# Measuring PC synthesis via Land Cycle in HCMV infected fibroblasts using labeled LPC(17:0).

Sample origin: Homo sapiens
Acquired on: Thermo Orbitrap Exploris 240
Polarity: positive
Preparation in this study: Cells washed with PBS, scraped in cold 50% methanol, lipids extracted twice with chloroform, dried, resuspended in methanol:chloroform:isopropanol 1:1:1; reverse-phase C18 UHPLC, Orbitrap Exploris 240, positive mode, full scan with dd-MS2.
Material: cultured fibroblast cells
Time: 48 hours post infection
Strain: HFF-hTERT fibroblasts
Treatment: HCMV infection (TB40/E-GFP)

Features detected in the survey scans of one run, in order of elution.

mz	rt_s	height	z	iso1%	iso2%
414.2634	1602	6.5e4	-	-	-
396.3320	1602	5.7e4	-	-	-
573.3583	1603	6.6e4	-	-	-
579.2717	1603	5.4e4	-	-	-
586.4525	1604	1.3e5	-	-	-
498.3999	1604	1.1e5	-	-	-
702.3998	1604	6.2e4	-	-	-
542.4261	1605	1.4e5	1	26	-
952.5782	1605	5.4e4	-	-	-
644.4943	1605	5.2e4	-	-	-
512.4155	1606	9.2e4	-	-	-
600.4678	1606	8.3e4	1	29	-
403.2328	1607	1.5e5	-	-	-
556.4417	1607	8.2e4	1	34	-
614.4837	1607	1.4e5	-	-	-
454.3738	1607	8.7e4	-	-	-
702.5364	1607	7.9e4	1	36	-
820.4996	1607	7.5e4	1	63	-
908.5517	1607	7.2e4	1	57	-
658.5099	1608	1.1e5	1	47	-
504.3531	1608	9.6e4	1	29	-
425.2143	1608	9.5e4	-	-	-
501.3978	1608	9.3e4	-	-	-
864.5257	1608	7.5e4	1	79	-
475.2972	1609	2.0e5	1	26	-
410.3477	1609	9.2e4	1	18	-
497.2791	1609	8.7e4	-	-	-
492.3237	1609	8.6e4	1	35	-
576.4173	1609	7.6e4	1	31	-
468.3894	1609	7.2e4	1	34	-
776.4734	1609	5.8e4	1	43	-
570.4575	1609	1.5e5	1	40	-
358.3680	1610	1.7e5	-	-	-
430.3891	1610	7.9e4	-	-	-
615.4871	1610	5.9e4	-	-	-
500.3944	1611	3.0e5	-	-	-
424.3633	1611	5.4e4	-	-	-
526.4312	1612	1.7e5	1	31	-
672.5260	1612	5.6e4	1	55	-
482.4051	1613	1.5e5	1	26	-
371.1013	1613	6.9e4	1	27	-
228.2322	1613	5.8e4	-	-	-
394.3529	1614	5.4e4	-	-	-
438.3789	1615	1.1e5	-	-	-
584.4733	1615	1.1e5	1	31	-
628.4993	1615	8.8e4	1	42	-
251.0468	1615	1.0e5	-	-	-
422.2173	1615	6.9e4	-	-	-
279.2488	1616	5.7e4	-	-	-
396.3474	1617	5.7e4	-	-	-
540.4468	1618	1.4e5	-	-	-
496.4207	1618	1.3e5	-	-	-
622.5155	1618	1.0e5	1	49	-
452.3946	1620	8.5e4	1	32	-
353.2662	1621	1.9e5	1	23	-
399.3664	1621	1.1e5	-	-	-
628.1947	1621	6.1e4	1	65	45
282.2791	1622	8.9e4	-	-	-
790.5594	1622	8.1e4	1	61	28
593.4419	1622	6.5e4	2	38	-
372.3472	1622	6.2e4	-	-	-
278.2454	1622	3.3e5	-	-	-
313.2738	1623	1.1e5	-	-	-
398.3629	1624	4.1e5	-	-	-
420.3448	1626	1.1e5	-	-	-
380.3524	1627	7.3e4	-	-	-
702.2137	1630	8.0e4	1	68	44
520.3632	1631	8.6e4	-	-	-
483.3468	1631	9.9e4	1	37	-
427.1726	1633	7.6e4	-	-	-
376.2119	1636	3.5e5	-	-	-
437.3237	1636	5.3e4	-	-	-
381.2976	1636	3.3e5	1	26	-
306.2768	1636	3.2e5	1	18	-
341.3050	1636	1.8e5	1	24	-
359.3156	1636	1.4e5	-	-	-
397.3313	1636	8.7e4	1	33	-
460.3058	1636	6.4e4	-	-	-
310.3105	1639	6.2e4	-	-	-
363.2531	1639	5.4e4	-	-	-
776.2325	1643	5.9e4	-	-	-
777.2333	1643	5.4e4	-	-	-
760.5848	1643	8.9e4	1	44	-
400.1813	1644	1.2e5	-	-	-
395.2259	1644	9.8e4	-	-	-
409.1621	1645	6.2e4	-	-	-
558.4728	1646	1.2e5	-	-	-
437.2728	1646	9.3e4	-	-	-
377.2153	1646	8.6e4	-	-	-
489.2247	1648	1.7e5	-	-	-
404.2068	1649	1.3e5	-	-	-
442.2282	1649	8.9e4	-	-	-
642.5667	1649	7.5e4	-	-	-
732.5534	1649	5.3e4	-	-	-
429.2402	1650	1.1e5	1	28	-
372.3189	1650	1.1e5	-	-	-
261.1485	1650	1.0e5	-	-	-
469.2195	1650	6.3e4	-	-	-
399.1779	1651	4.8e5	-	-	-
394.2225	1651	3.5e5	-	-	-
279.1590	1651	5.9e5	1	17	-
464.3733	1651	3.4e5	1	28	-
371.3156	1651	3.2e5	-	-	-
436.2694	1651	3.1e5	-	-	-
803.5433	1651	2.4e5	1	43	20
435.3217	1651	2.0e5	-	-	-
472.4360	1651	1.7e5	1	31	-
490.3890	1651	7.5e4	-	-	-
798.5879	1651	7.5e4	1	66	-
465.3549	1651	5.3e4	-	-	-
441.2248	1652	3.1e5	-	-	-
490.2282	1652	6.4e4	-	-	-
312.3261	1653	1.4e5	-	-	-
381.1674	1653	1.6e5	-	-	-
614.5354	1654	1.0e5	-	-	-
850.2505	1655	5.3e4	-	-	-
360.3238	1656	3.3e5	1	23	-
439.4622	1656	2.5e5	1	34	-
321.3152	1656	1.2e5	1	23	-
568.3632	1656	9.0e4	-	-	-
489.3131	1658	2.0e5	1	40	-
590.4335	1658	6.0e4	1	41	-
520.4361	1663	4.0e5	1	33	8
366.3731	1663	2.5e5	1	28	-
506.4205	1663	1.2e5	1	37	-
530.4416	1663	1.0e5	-	-	-
420.3191	1663	1.9e5	-	-	-
442.3017	1663	8.7e4	-	-	-
419.3157	1665	6.3e5	-	-	-
535.3969	1665	5.4e4	-	-	-
441.2976	1667	3.0e5	-	-	-
369.3000	1667	1.5e5	1	30	-
586.5043	1668	1.9e5	1	42	10
341.2686	1668	9.4e4	1	25	-
507.3657	1668	1.7e5	1	31	8
502.4103	1669	3.3e5	1	36	8
513.8429	1695	5.1e5	-	-	-
350.9826	1695	2.2e5	-	-	-
513.8428	1705	9.9e4	-	-	-
513.8428	1717	3.5e5	-	-	-
